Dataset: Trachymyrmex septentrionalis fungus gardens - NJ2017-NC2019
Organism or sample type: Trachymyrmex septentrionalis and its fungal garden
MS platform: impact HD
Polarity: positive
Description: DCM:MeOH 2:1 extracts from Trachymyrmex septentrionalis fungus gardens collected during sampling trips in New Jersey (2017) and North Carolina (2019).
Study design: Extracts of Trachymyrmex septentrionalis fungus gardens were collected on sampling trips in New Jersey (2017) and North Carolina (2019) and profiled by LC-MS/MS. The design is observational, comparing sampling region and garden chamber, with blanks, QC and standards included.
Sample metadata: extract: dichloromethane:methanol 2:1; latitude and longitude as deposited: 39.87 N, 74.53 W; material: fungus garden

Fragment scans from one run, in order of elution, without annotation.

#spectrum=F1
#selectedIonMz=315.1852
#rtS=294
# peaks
107.0576, 0.03
117.0440, 0.04
129.0446, 0.05
131.0615, 0.03
145.0413, 0.06
147.0571, 0.08
147.0949, 0.03
157.0431, 0.07
171.0599, 0.14
172.0638, 0.03
173.0742, 0.04
187.0927, 1.00
188.0954, 0.12
199.0930, 0.15
200.0983, 0.03
209.1146, 0.06
213.1112, 0.17
227.1281, 0.06
227.1628, 0.02
268.2873, 0.05
269.1786, 0.04
315.1847, 0.09

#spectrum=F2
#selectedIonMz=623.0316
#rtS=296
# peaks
287.9345, 0.04
289.9322, 0.05
290.9159, 0.04
291.9260, 0.04
331.9455, 0.11
351.9513, 0.08
353.9473, 0.05
393.9633, 0.21
413.9713, 0.13
415.9667, 0.12
455.9832, 0.16
457.9802, 0.06
475.9899, 0.18
477.9847, 0.32
540.0048, 0.88
541.0067, 0.11
558.0151, 0.31
623.0316, 1.00

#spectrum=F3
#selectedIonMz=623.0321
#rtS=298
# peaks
125.9666, 0.05
289.9312, 0.05
291.9284, 0.04
329.9504, 0.04
331.9438, 0.10
351.9537, 0.06
353.9457, 0.04
393.9643, 0.19
413.9706, 0.13
415.9659, 0.10
455.9832, 0.17
457.9806, 0.05
475.9901, 0.18
477.9853, 0.31
478.9824, 0.04
540.0046, 0.85
541.0076, 0.09
558.0144, 0.28
565.2443, 0.05
610.2409, 0.04
623.0315, 1.00

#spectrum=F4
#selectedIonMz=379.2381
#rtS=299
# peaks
86.0659, 0.07
91.0242, 0.08
95.0553, 0.05
124.9742, 0.08
133.0768, 0.03
135.0913, 0.05
159.0930, 0.03
171.0981, 0.03
184.0534, 0.87
185.0568, 0.06
209.0994, 0.06
221.0963, 0.23
222.1013, 0.03
235.1154, 0.03
247.1151, 0.03
256.1387, 0.03
279.1454, 0.22
295.1414, 0.04
349.2317, 0.03
377.2236, 0.04
377.2566, 0.11
379.2373, 1.00

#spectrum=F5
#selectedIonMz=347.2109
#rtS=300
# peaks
67.0212, 0.03
69.0376, 0.04
81.0382, 0.05
91.0235, 0.03
93.0412, 0.05
95.0561, 0.08
107.0600, 0.03
121.0733, 0.06
124.9734, 0.05
125.0715, 0.04
145.0816, 0.03
155.0848, 0.03
184.0540, 0.09
187.0893, 0.03
221.0986, 1.00
222.1035, 0.09
235.1149, 0.22
236.1196, 0.03
261.2068, 0.03
345.1964, 0.04
347.2112, 0.81

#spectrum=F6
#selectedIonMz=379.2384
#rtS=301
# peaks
86.0653, 0.08
95.0561, 0.06
111.0534, 0.04
124.9732, 0.09
184.0556, 0.52
187.0933, 0.05
209.0988, 0.10
219.1210, 0.05
221.0970, 0.25
235.1145, 0.05
247.1182, 0.05
278.1366, 0.04
279.1432, 0.20
377.2594, 0.12
379.2384, 1.00

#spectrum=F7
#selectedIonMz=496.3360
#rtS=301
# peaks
86.0663, 0.04
104.0790, 0.24
105.0423, 0.02
105.0835, 0.01
109.0737, 0.01
119.0605, 0.02
124.9747, 0.07
133.0756, 0.02
147.0923, 0.02
149.1103, 0.02
173.0770, 0.02
184.0543, 1.00
185.0573, 0.07
247.1523, 0.01
258.0957, 0.02
313.2642, 0.06
314.2698, 0.01
478.3260, 0.05
479.3248, 0.01
493.3222, 0.07
494.3300, 0.03
496.3362, 0.14

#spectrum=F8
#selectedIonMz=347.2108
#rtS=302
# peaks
93.0411, 0.07
95.0562, 0.05
107.0547, 0.03
109.0740, 0.04
111.0548, 0.05
119.0600, 0.08
121.0749, 0.08
137.0715, 0.05
147.0916, 0.04
184.0548, 0.06
221.0981, 1.00
222.1011, 0.10
235.1147, 0.30
236.1203, 0.06
347.2119, 0.89

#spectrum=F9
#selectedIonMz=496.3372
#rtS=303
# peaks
86.0667, 0.04
104.0792, 0.24
107.0563, 0.02
119.0599, 0.02
121.0755, 0.02
123.0903, 0.02
124.9743, 0.06
133.0757, 0.02
137.0724, 0.02
147.0966, 0.02
149.0736, 0.02
149.1102, 0.02
159.0950, 0.02
184.0542, 1.00
185.0571, 0.07
258.0975, 0.02
281.1221, 0.03
313.2633, 0.04
478.3260, 0.05
493.3262, 0.13
494.3220, 0.08
496.3342, 0.14

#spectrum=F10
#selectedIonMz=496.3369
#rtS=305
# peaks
95.0564, 0.07
104.0795, 0.29
109.0730, 0.07
121.0757, 0.07
124.9741, 0.06
135.0922, 0.07
149.1095, 0.06
157.0806, 0.06
161.1102, 0.06
163.1259, 0.09
173.1128, 0.10
184.0549, 1.00
185.0554, 0.08
258.0936, 0.05
281.1230, 0.08
313.2646, 0.06
314.2682, 0.05
475.3388, 0.05
478.3224, 0.06
493.3171, 0.36
494.3271, 0.22
496.3391, 0.27

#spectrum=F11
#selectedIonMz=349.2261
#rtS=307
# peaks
133.0771, 0.06
147.0252, 0.05
184.0533, 0.04
239.1098, 0.05
302.1614, 0.05
347.2116, 0.23
349.2262, 1.00

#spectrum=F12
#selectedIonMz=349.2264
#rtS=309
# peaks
119.0587, 0.04
135.0929, 0.04
159.0585, 0.03
171.0944, 0.05
195.0815, 0.12
319.2092, 0.03
347.2076, 0.10
347.2600, 0.06
349.2259, 1.00

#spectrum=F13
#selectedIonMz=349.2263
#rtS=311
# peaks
81.0370, 0.04
133.0797, 0.04
147.0958, 0.04
163.1227, 0.04
195.0779, 0.08
217.0652, 0.04
234.0970, 0.04
235.1120, 0.04
347.2064, 0.05
347.2459, 0.04
349.2260, 1.00

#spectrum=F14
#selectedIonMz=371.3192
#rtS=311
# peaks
82.0333, 0.10
89.0043, 0.26
93.0404, 0.11
95.0560, 0.12
96.0521, 0.17
97.0352, 0.25
97.0720, 0.11
107.0587, 0.19
109.0743, 0.17
121.0748, 0.17
135.0923, 0.11
149.1094, 0.14
163.1264, 0.10
268.2865, 1.00
269.2905, 0.17
278.2723, 0.10
292.2898, 0.48
293.2768, 0.12
296.2849, 0.12
310.2995, 0.99
311.3011, 0.23
371.3173, 0.18

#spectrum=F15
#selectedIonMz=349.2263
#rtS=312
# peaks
93.0405, 0.03
117.0472, 0.03
133.0779, 0.04
203.0927, 0.03
347.2142, 0.06
347.2467, 0.05
349.2255, 1.00

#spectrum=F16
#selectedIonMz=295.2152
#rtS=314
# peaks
79.0234, 0.36
81.0022, 1.00
81.0396, 0.38
83.0185, 0.31
91.0248, 0.36
93.0404, 0.65
95.0199, 0.66
95.0567, 0.49
105.0420, 0.49
107.0577, 0.39
109.0379, 0.31
109.0742, 0.49
119.0593, 0.31
121.0748, 0.23
125.0695, 0.22
133.0767, 0.59
147.0937, 0.36
151.0892, 0.85
161.1112, 0.25
165.1064, 0.89
249.2076, 0.24
277.2029, 0.63

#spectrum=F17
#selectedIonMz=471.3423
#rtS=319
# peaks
95.0563, 0.06
119.0593, 0.08
121.0750, 0.08
133.0772, 0.08
135.0923, 0.09
159.0956, 0.07
161.1121, 0.06
163.1263, 0.06
173.1117, 0.09
175.1275, 0.10
177.1440, 0.09
187.1293, 0.14
189.1457, 0.16
201.1463, 0.06
217.1427, 0.11
233.1382, 0.12
235.1548, 0.16
317.2022, 0.07
423.3203, 0.18
425.3359, 0.06
469.3278, 1.00
471.3394, 0.15

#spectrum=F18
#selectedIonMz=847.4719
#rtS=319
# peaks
184.0543, 0.52
185.0576, 0.04
245.1235, 0.02
289.1635, 0.02
291.1829, 0.02
313.2641, 0.07
314.2682, 0.02
349.2292, 0.02
363.2064, 0.02
365.2204, 0.03
375.2402, 0.02
481.2884, 0.02
483.3058, 0.03
484.3157, 0.02
591.2242, 0.07
592.2403, 0.02
659.3641, 0.03
844.4752, 0.02
844.5360, 0.02
845.4623, 0.04
845.5211, 0.04
847.4708, 1.00

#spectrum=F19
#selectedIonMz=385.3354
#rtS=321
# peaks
60.0091, 0.11
83.0537, 0.10
93.0402, 0.12
95.0568, 0.10
97.0357, 0.14
100.0486, 0.12
103.0224, 0.43
107.0584, 0.16
111.0530, 0.15
121.0744, 0.13
149.1092, 0.17
225.0270, 0.27
235.1140, 0.27
268.2870, 0.41
282.3026, 0.16
292.2895, 0.50
293.2832, 0.23
310.3001, 1.00
311.3016, 0.28
349.2257, 0.95
350.2318, 0.15
383.1906, 0.11

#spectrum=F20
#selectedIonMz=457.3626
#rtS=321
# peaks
83.0551, 0.13
107.0573, 0.18
109.0736, 0.24
121.0751, 0.20
133.0770, 0.15
135.0940, 0.22
145.0775, 0.19
147.0934, 0.26
149.1107, 0.13
159.0943, 0.26
161.1102, 0.20
163.1267, 0.21
173.1129, 0.16
175.1277, 0.15
187.1292, 0.15
189.1454, 0.25
191.1619, 0.15
203.1257, 0.15
439.3134, 0.23
439.3515, 0.13
455.3469, 0.30
457.3621, 1.00

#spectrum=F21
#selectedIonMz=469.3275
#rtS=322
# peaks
119.0593, 0.05
133.0767, 0.04
135.0922, 0.04
161.1102, 0.03
175.1277, 0.05
177.1072, 0.03
187.1285, 0.06
189.1444, 0.13
191.1608, 0.03
199.1286, 0.03
205.1408, 0.05
217.1415, 0.08
233.1374, 0.15
234.1414, 0.03
235.1546, 0.06
271.1936, 0.05
317.2014, 0.03
405.3087, 0.03
423.3201, 0.23
424.3232, 0.08
467.3102, 0.04
469.3267, 1.00

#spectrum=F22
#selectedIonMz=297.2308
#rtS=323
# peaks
67.0209, 0.04
69.0371, 0.03
79.0227, 0.07
81.0391, 0.15
93.0403, 0.07
95.0562, 0.23
97.0355, 0.04
107.0579, 0.10
109.0734, 0.12
113.0327, 0.04
121.0753, 0.09
127.0501, 0.05
135.0926, 0.08
141.1026, 0.05
149.1084, 0.04
151.1264, 0.05
153.1054, 0.09
169.1377, 0.28
170.1428, 0.03
183.1187, 1.00
184.1217, 0.11
251.2229, 0.10

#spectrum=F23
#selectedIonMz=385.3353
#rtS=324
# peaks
81.0389, 0.09
83.0541, 0.09
93.0400, 0.09
95.0559, 0.14
96.0522, 0.11
97.0362, 0.15
97.0716, 0.12
101.0424, 0.13
103.0221, 0.10
107.0581, 0.10
109.0739, 0.14
121.0759, 0.11
123.0909, 0.09
149.1099, 0.14
268.2876, 1.00
269.2892, 0.22
282.3041, 0.13
292.2887, 0.49
293.2816, 0.14
310.3002, 0.90
311.3013, 0.27
385.3361, 0.21

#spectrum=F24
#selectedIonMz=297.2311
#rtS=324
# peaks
67.0207, 0.09
69.0370, 0.09
79.0224, 0.10
81.0383, 0.20
83.0185, 0.07
83.0549, 0.17
93.0399, 0.29
95.0565, 0.40
97.0368, 0.11
107.0578, 0.30
109.0743, 0.23
111.0535, 0.07
113.0324, 0.07
121.0758, 0.14
135.0926, 0.23
149.1099, 0.08
151.1258, 0.07
153.1050, 0.49
169.1384, 0.23
183.1183, 1.00
184.1220, 0.07
251.2231, 0.15

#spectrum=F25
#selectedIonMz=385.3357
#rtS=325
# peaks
81.0387, 0.08
83.0551, 0.10
95.0565, 0.13
96.0525, 0.08
97.0360, 0.12
97.0724, 0.11
101.0425, 0.09
103.0223, 0.10
107.0579, 0.08
109.0743, 0.17
121.0751, 0.07
123.0917, 0.06
135.0929, 0.07
149.1107, 0.09
268.2869, 1.00
269.2903, 0.21
282.3051, 0.08
292.2883, 0.35
293.2805, 0.11
310.3000, 0.72
311.2990, 0.26
385.3350, 0.28

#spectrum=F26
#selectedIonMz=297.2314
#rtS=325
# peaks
67.0195, 0.06
69.0362, 0.09
79.0233, 0.11
81.0387, 0.29
83.0182, 0.09
83.0554, 0.11
91.0251, 0.07
93.0407, 0.29
95.0562, 0.34
97.0366, 0.12
107.0587, 0.20
109.0740, 0.21
121.0754, 0.23
123.0904, 0.06
135.0932, 0.17
149.1107, 0.07
151.1265, 0.08
153.1050, 0.50
169.1373, 0.33
183.1186, 1.00
184.1242, 0.10
251.2227, 0.13

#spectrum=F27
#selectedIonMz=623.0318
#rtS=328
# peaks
184.0533, 0.06
289.9334, 0.05
290.9162, 0.04
291.9272, 0.04
331.9447, 0.12
333.9395, 0.04
351.9523, 0.06
353.9472, 0.05
393.9637, 0.19
413.9711, 0.11
415.9684, 0.12
455.9830, 0.18
457.9783, 0.04
475.9896, 0.21
477.9858, 0.30
478.9849, 0.04
540.0041, 0.94
541.0067, 0.12
558.0152, 0.29
623.0320, 1.00

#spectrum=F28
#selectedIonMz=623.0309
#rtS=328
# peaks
184.0535, 0.05
269.9238, 0.04
289.9334, 0.06
329.9472, 0.04
331.9443, 0.09
351.9520, 0.07
353.9460, 0.05
393.9641, 0.19
413.9700, 0.13
415.9666, 0.09
455.9843, 0.17
457.9789, 0.05
475.9901, 0.19
477.9850, 0.33
478.9858, 0.04
540.0048, 0.86
541.0067, 0.10
545.2180, 0.04
558.0157, 0.28
607.2538, 0.04
621.3973, 0.04
623.0316, 1.00

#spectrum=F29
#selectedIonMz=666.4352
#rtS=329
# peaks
86.0677, 0.04
109.0746, 0.02
123.0528, 0.02
124.9750, 0.04
184.0537, 1.00
185.0570, 0.10
255.1581, 0.02
259.1550, 0.18
268.2845, 0.02
275.1906, 0.02
277.2019, 0.04
279.2192, 0.03
313.2665, 0.03
385.3365, 0.07
386.3397, 0.03
427.3473, 0.03
575.1977, 0.02
609.2709, 0.02
633.3936, 0.03
663.4180, 0.17
664.4133, 0.12
666.4305, 0.15

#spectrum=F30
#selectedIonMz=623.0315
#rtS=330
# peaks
269.9239, 0.05
331.9451, 0.09
351.9494, 0.07
373.9581, 0.05
393.9640, 0.20
413.9708, 0.14
415.9673, 0.12
455.9828, 0.20
457.9791, 0.05
475.9905, 0.21
477.9860, 0.37
517.2206, 0.06
540.0041, 0.91
541.0081, 0.11
545.2180, 0.12
546.2191, 0.06
558.0146, 0.30
573.2134, 0.06
605.2390, 0.13
606.2462, 0.05
621.3981, 0.06
623.0319, 1.00

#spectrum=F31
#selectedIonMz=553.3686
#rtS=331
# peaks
91.0248, 0.03
119.0592, 0.02
121.0395, 0.03
123.0885, 0.03
133.0611, 0.05
135.0932, 0.03
145.0795, 0.02
177.0978, 0.02
184.0541, 0.09
291.2180, 0.02
313.2662, 0.03
351.2070, 0.02
509.3466, 0.03
519.3250, 0.16
520.3293, 0.06
521.3403, 0.04
538.4429, 0.03
540.4340, 0.02
550.3431, 0.02
550.3856, 0.04
551.3514, 0.20
553.3698, 1.00

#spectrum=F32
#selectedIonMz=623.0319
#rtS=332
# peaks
125.9665, 0.04
289.9325, 0.08
331.9438, 0.10
351.9529, 0.07
373.9556, 0.04
393.9633, 0.20
413.9706, 0.13
415.9676, 0.14
455.9830, 0.17
457.9791, 0.05
475.9907, 0.19
477.9855, 0.38
540.0035, 1.00
541.0052, 0.11
545.2147, 0.11
546.2151, 0.05
558.0139, 0.33
573.2092, 0.05
605.2388, 0.10
606.2416, 0.05
621.4005, 0.05
623.0307, 0.96

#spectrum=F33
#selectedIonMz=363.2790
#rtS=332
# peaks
95.0564, 0.06
105.0409, 0.05
109.0739, 0.04
159.0929, 0.06
261.2030, 0.05
325.3093, 0.09
326.3063, 0.05
361.2290, 0.05
361.2590, 0.11
361.2941, 0.06
363.2791, 1.00

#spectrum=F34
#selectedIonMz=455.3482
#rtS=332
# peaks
95.0558, 0.11
109.0739, 0.11
119.0591, 0.10
121.0763, 0.20
123.0901, 0.12
135.0931, 0.16
147.0946, 0.13
149.1107, 0.08
159.0941, 0.09
163.0902, 0.09
163.1272, 0.09
173.1148, 0.09
175.1277, 0.11
177.1434, 0.12
187.1306, 0.11
189.1442, 0.22
201.1449, 0.11
203.1620, 0.15
219.1546, 0.08
437.3351, 0.12
453.3307, 0.11
455.3477, 1.00

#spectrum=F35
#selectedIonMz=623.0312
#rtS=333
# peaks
125.9666, 0.04
289.9319, 0.05
331.9436, 0.08
351.9520, 0.07
393.9634, 0.17
413.9721, 0.11
415.9672, 0.12
455.9818, 0.18
457.9784, 0.04
475.9888, 0.17
477.9862, 0.33
540.0040, 0.90
541.0055, 0.08
558.0144, 0.31
605.2364, 0.05
623.0316, 1.00

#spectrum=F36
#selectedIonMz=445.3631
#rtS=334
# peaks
95.0564, 0.19
109.0749, 0.22
119.0582, 0.17
121.0768, 0.20
123.0904, 0.21
133.0766, 0.29
135.0926, 0.28
145.0774, 0.19
147.0929, 0.25
157.0794, 0.15
159.0942, 0.21
161.1104, 0.22
163.1250, 0.22
173.0755, 0.18
173.1118, 0.15
175.0930, 0.27
191.0869, 0.22
287.1906, 0.18
409.3438, 0.23
427.3529, 0.36
443.3413, 0.22
445.3628, 1.00

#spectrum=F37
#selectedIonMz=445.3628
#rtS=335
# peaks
81.0391, 0.14
83.0538, 0.14
105.0424, 0.20
107.0581, 0.29
119.0598, 0.17
121.0749, 0.20
123.0911, 0.15
135.0920, 0.19
145.0789, 0.21
147.0943, 0.14
149.1109, 0.25
159.0937, 0.25
175.0912, 0.35
175.1295, 0.17
185.1111, 0.18
287.1860, 0.21
385.3022, 0.16
409.3417, 0.18
427.3525, 0.31
428.3563, 0.17
443.3418, 0.24
445.3625, 1.00

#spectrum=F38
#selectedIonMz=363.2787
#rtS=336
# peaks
135.0930, 0.05
361.2214, 0.06
361.2645, 0.11
363.2788, 1.00

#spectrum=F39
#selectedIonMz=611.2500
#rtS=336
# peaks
109.0728, 0.02
467.3679, 0.03
468.3730, 0.03
519.2346, 0.04
520.2369, 0.02
531.2377, 0.06
532.2433, 0.03
533.2161, 0.07
534.2192, 0.04
549.2497, 0.11
550.2484, 0.05
552.2316, 0.03
561.2172, 0.04
576.4063, 0.02
591.2584, 0.07
592.2614, 0.04
593.2390, 0.08
594.2408, 0.03
608.2564, 0.02
608.4224, 0.04
609.2708, 1.00
609.3943, 0.05

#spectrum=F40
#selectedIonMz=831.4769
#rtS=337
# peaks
147.0943, 0.03
184.0544, 0.95
185.0566, 0.04
221.0987, 0.03
239.1474, 0.03
255.1462, 0.08
273.1774, 0.05
279.2196, 0.03
313.2643, 0.28
314.2686, 0.06
421.2976, 0.54
422.3007, 0.10
440.3828, 0.03
467.3635, 0.03
487.3322, 0.03
493.3839, 0.17
575.2311, 0.07
659.3635, 0.04
828.4663, 0.03
828.5383, 0.03
829.5194, 0.06
831.4755, 1.00

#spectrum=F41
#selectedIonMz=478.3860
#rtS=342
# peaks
107.0580, 0.12
109.0374, 0.15
109.0744, 0.14
121.0759, 0.12
123.0902, 0.12
133.0774, 0.14
135.0932, 0.13
137.0358, 1.00
155.0487, 0.25
165.0693, 0.12
179.0504, 0.13
251.0341, 0.48
307.0986, 0.47
308.1036, 0.12
363.1635, 0.25
371.2098, 0.32
385.3398, 0.31
413.3382, 0.49
414.3398, 0.15
415.3460, 0.12
440.3845, 0.35
460.3730, 0.34

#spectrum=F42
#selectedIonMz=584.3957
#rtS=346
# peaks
81.0370, 0.01
83.0554, 0.01
123.0281, 0.01
124.0135, 0.01
125.0337, 0.01
133.0745, 0.01
153.0339, 0.01
163.0285, 0.03
164.0131, 0.03
168.1181, 0.01
171.0955, 0.01
184.0548, 0.01
409.3372, 0.01
558.0220, 0.01
565.3966, 0.01
566.3820, 0.03
567.3839, 0.01
581.3705, 0.02
582.3665, 0.01
582.3991, 0.01
582.4489, 0.01
584.3964, 1.00

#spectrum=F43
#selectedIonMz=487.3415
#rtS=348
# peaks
95.0565, 0.03
121.0749, 0.03
137.1105, 0.04
231.1570, 0.03
285.1720, 0.05
331.1826, 0.03
333.1943, 0.03
381.2763, 0.03
381.3076, 0.08
409.3070, 0.04
423.3206, 0.33
424.3241, 0.11
425.3291, 0.03
427.3117, 0.05
441.3332, 0.03
442.3341, 0.04
451.3123, 0.03
469.3263, 1.00
470.3301, 0.34
471.3340, 0.07
485.3223, 0.05
485.3602, 0.04

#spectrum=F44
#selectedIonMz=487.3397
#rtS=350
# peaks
95.0570, 0.04
121.0754, 0.03
123.0906, 0.03
137.1088, 0.05
159.0944, 0.03
285.1721, 0.06
331.1827, 0.03
340.2671, 0.04
345.1964, 0.04
381.2762, 0.03
381.3113, 0.07
382.3125, 0.03
423.3213, 0.33
424.3235, 0.09
425.3308, 0.04
427.3172, 0.04
441.3309, 0.04
469.3268, 1.00
470.3315, 0.34
471.3346, 0.08
485.1098, 0.02
485.3218, 0.07

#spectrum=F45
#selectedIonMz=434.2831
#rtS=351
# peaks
95.0560, 0.03
107.0580, 0.03
109.0733, 0.04
121.0772, 0.04
123.0043, 0.05
135.0918, 0.04
149.1121, 0.03
151.0166, 0.04
168.0449, 0.10
177.1058, 0.04
184.0540, 0.06
187.1300, 0.03
221.0982, 1.00
222.1039, 0.18
280.1371, 0.04
305.2734, 0.04
331.1767, 0.05
333.2276, 0.04
416.3840, 0.07
431.3103, 0.10
432.3140, 0.09
432.3768, 0.06

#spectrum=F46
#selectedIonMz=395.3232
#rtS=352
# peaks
69.0361, 0.28
83.0546, 0.34
109.0736, 0.27
133.0772, 0.38
143.0624, 0.28
145.0772, 0.44
157.0787, 0.59
159.0955, 0.65
169.0808, 0.48
171.0963, 0.25
183.0972, 0.35
185.1140, 0.30
195.0984, 0.25
197.1138, 0.45
199.1302, 0.54
211.1308, 1.00
213.1460, 0.33
223.1326, 0.29
225.1466, 0.28
251.1652, 0.70
252.1701, 0.25
253.1812, 0.45

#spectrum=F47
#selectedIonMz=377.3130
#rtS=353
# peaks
95.0553, 0.09
107.0577, 0.10
142.0527, 0.11
145.0778, 0.07
149.1092, 0.08
155.0655, 0.08
157.0796, 1.00
158.0826, 0.11
159.0943, 0.61
160.0983, 0.09
171.0972, 0.11
183.0984, 0.07
195.0988, 0.08
199.1290, 0.14
209.1146, 0.07
211.1295, 0.12
225.1451, 0.08
237.1486, 0.08
251.1626, 0.15
252.1718, 0.14
253.1796, 0.09
377.3125, 0.54

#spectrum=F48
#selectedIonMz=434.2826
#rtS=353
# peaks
81.0384, 0.05
95.0564, 0.05
107.0583, 0.07
109.0726, 0.05
119.0601, 0.10
121.0751, 0.07
133.0771, 0.07
135.0957, 0.05
147.0942, 0.09
151.0185, 0.05
161.1108, 0.05
177.1450, 0.04
184.0532, 0.05
189.1444, 0.11
191.1605, 0.08
203.1588, 0.11
221.0984, 1.00
222.1006, 0.11
331.1776, 0.08
431.3072, 0.22
432.3112, 0.08
432.3725, 0.07

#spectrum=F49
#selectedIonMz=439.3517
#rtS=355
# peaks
95.0568, 0.18
107.0585, 0.16
109.0737, 0.18
119.0594, 0.13
121.0753, 0.25
123.0907, 0.14
133.0770, 0.21
135.0935, 0.26
137.1090, 0.13
147.0938, 0.23
149.1096, 0.26
161.1104, 0.12
163.1273, 0.13
175.1267, 0.12
177.1440, 0.12
189.1453, 0.45
191.1602, 0.67
201.1462, 0.17
203.1614, 1.00
204.1647, 0.16
205.1766, 0.25
249.1687, 0.13

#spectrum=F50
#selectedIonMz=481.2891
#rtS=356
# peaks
81.0383, 0.01
95.0567, 0.01
109.0751, 0.01
121.0743, 0.01
135.0934, 0.01
140.0475, 0.02
151.0544, 0.01
167.0480, 0.01
168.0461, 0.02
179.0880, 0.01
207.0833, 0.01
221.0996, 0.01
355.2160, 0.46
356.2197, 0.11
357.2229, 0.02
373.2272, 0.02
383.3250, 0.02
384.3240, 0.01
431.3501, 0.01
478.3275, 0.01
479.3104, 0.11
481.2888, 1.00

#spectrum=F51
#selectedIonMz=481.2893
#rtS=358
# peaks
83.0557, 0.01
95.0559, 0.01
123.0923, 0.01
140.0466, 0.03
149.0720, 0.01
151.0522, 0.02
153.0683, 0.02
167.0494, 0.02
168.0439, 0.07
207.0827, 0.01
221.1008, 0.01
355.2161, 0.48
356.2198, 0.11
357.2237, 0.02
373.2264, 0.03
374.2299, 0.01
383.3258, 0.02
431.3451, 0.01
478.3341, 0.01
479.3113, 0.11
479.3425, 0.10
481.2891, 1.00

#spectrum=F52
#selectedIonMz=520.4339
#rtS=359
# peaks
81.0398, 0.01
102.0266, 0.25
103.0313, 0.02
121.0770, 0.01
133.0786, 0.01
135.0923, 0.01
153.0303, 0.01
231.1220, 0.02
233.1366, 0.01
393.3491, 0.01
435.3545, 0.01
467.3820, 0.04
468.3849, 0.02
477.3308, 0.03
479.3115, 0.02
480.3105, 0.01
491.3105, 0.02
502.4208, 0.05
503.4279, 0.02
517.3485, 0.03
518.3505, 0.02
520.4337, 1.00

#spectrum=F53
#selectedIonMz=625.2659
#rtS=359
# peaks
393.9643, 0.04
455.9838, 0.04
465.2246, 0.03
466.2317, 0.05
475.9906, 0.04
477.9860, 0.06
493.2580, 0.03
503.2427, 0.03
521.2534, 0.05
538.2556, 0.18
539.2587, 0.07
540.0035, 0.15
547.2316, 0.03
558.0146, 0.05
565.2437, 0.13
566.2479, 0.08
581.2742, 0.04
607.2542, 0.04
622.0289, 1.00
623.0322, 0.25
623.2507, 0.08
625.2663, 0.33

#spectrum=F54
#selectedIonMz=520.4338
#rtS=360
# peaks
81.0395, 0.01
100.0468, 0.02
102.0270, 0.24
103.0303, 0.02
109.0741, 0.01
157.0787, 0.01
184.0544, 0.02
231.1232, 0.02
393.3451, 0.01
467.3832, 0.04
468.3892, 0.02
477.3295, 0.09
478.3349, 0.03
479.3064, 0.01
479.3436, 0.02
491.3048, 0.01
502.4206, 0.04
503.4250, 0.02
517.3455, 0.02
518.3489, 0.02
518.4022, 0.01
520.4338, 1.00

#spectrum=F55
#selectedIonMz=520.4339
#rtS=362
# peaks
95.0549, 0.01
97.0725, 0.01
100.0478, 0.01
102.0266, 0.18
103.0302, 0.01
163.0520, 0.01
171.0973, 0.01
184.0536, 0.01
463.3120, 0.01
467.3854, 0.03
468.3877, 0.02
477.3309, 0.10
478.3343, 0.04
479.3084, 0.05
480.3104, 0.02
480.3486, 0.01
491.3111, 0.01
502.4235, 0.03
503.4229, 0.01
517.3479, 0.02
518.3501, 0.02
520.4342, 1.00

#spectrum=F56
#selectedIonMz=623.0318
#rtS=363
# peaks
289.9322, 0.05
331.9444, 0.10
351.9513, 0.10
393.9644, 0.17
395.9590, 0.04
413.9713, 0.12
415.9659, 0.12
455.9846, 0.12
457.9795, 0.05
475.9889, 0.17
477.9859, 0.35
478.9878, 0.04
540.0038, 0.90
541.0103, 0.11
558.0146, 0.27
573.2122, 0.05
605.2409, 0.08
621.4319, 0.05
623.0319, 1.00

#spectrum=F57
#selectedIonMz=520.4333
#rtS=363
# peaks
102.0265, 0.23
103.0309, 0.02
121.0749, 0.02
137.0370, 0.01
191.0877, 0.01
219.1234, 0.01
310.2650, 0.02
463.3098, 0.01
467.3806, 0.03
468.3870, 0.02
477.3322, 0.12
478.3338, 0.04
479.3124, 0.09
480.3137, 0.03
481.3211, 0.02
502.4239, 0.03
503.4294, 0.01
517.3517, 0.02
518.3456, 0.02
518.3860, 0.01
518.4395, 0.01
520.4332, 1.00

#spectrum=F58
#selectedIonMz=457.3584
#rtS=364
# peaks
109.0734, 0.05
121.0747, 0.06
135.0933, 0.06
145.0792, 0.05
149.1099, 0.05
173.1119, 0.05
175.1294, 0.06
189.1457, 0.06
193.1030, 0.07
193.1402, 0.05
215.1265, 0.06
369.3076, 0.08
411.3180, 0.08
421.3406, 0.21
422.3448, 0.08
423.3206, 0.06
437.3350, 0.17
438.3404, 0.06
439.3169, 0.15
439.3488, 0.10
440.3200, 0.06
455.3479, 1.00

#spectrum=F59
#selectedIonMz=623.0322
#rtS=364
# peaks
269.9229, 0.04
289.9323, 0.07
290.9128, 0.05
331.9434, 0.12
351.9517, 0.10
353.9470, 0.05
373.9572, 0.04
393.9641, 0.22
395.9618, 0.04
413.9699, 0.12
415.9666, 0.13
455.9828, 0.20
457.9790, 0.06
475.9899, 0.21
477.9846, 0.37
540.0038, 1.00
541.0061, 0.10
558.0145, 0.31
573.2122, 0.04
605.2737, 0.05
621.4301, 0.07
623.0318, 0.94

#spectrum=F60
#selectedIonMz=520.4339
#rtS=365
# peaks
100.0474, 0.02
102.0267, 0.26
103.0285, 0.01
109.0744, 0.02
121.0739, 0.01
135.0551, 0.01
137.1089, 0.01
147.0565, 0.01
157.0799, 0.02
219.1216, 0.01
452.3813, 0.02
467.3836, 0.05
468.3896, 0.02
477.3290, 0.06
478.3358, 0.04
479.3105, 0.06
480.3109, 0.02
502.4179, 0.03
503.4315, 0.02
517.3477, 0.04
518.3457, 0.04
520.4335, 1.00

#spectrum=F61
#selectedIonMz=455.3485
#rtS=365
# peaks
95.0568, 0.20
109.0740, 0.20
121.0744, 0.16
135.0561, 0.14
135.0923, 0.14
147.0948, 0.16
149.1100, 0.19
159.0954, 0.25
161.1103, 0.24
175.1266, 0.16
189.1448, 0.17
193.1046, 0.18
203.1620, 0.16
369.3066, 0.26
411.3198, 0.20
421.3409, 1.00
422.3454, 0.19
437.3343, 0.34
439.3165, 0.53
439.3504, 0.35
440.3228, 0.15
455.3454, 0.49

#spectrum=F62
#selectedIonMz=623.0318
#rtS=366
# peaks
289.9320, 0.05
331.9438, 0.09
349.9564, 0.04
351.9521, 0.06
353.9480, 0.04
393.9631, 0.20
413.9713, 0.11
415.9665, 0.10
455.9835, 0.14
457.9792, 0.05
475.9901, 0.16
477.9858, 0.32
519.2386, 0.06
536.2390, 0.08
540.0045, 0.85
541.0063, 0.11
558.0146, 0.28
559.0212, 0.04
573.2138, 0.06
605.2706, 0.07
621.4313, 0.06
623.0318, 1.00

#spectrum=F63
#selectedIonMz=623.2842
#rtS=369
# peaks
331.9445, 0.12
351.9517, 0.09
393.9631, 0.25
413.9701, 0.13
415.9670, 0.14
455.9830, 0.19
475.9885, 0.23
477.9852, 0.33
519.2374, 0.09
531.2371, 0.22
532.2401, 0.14
536.2407, 0.16
540.0041, 1.00
541.0060, 0.11
545.2526, 0.12
549.2495, 0.23
558.0157, 0.33
559.2326, 0.21
591.2601, 0.36
592.2628, 0.16
621.2711, 0.17
623.2850, 0.86
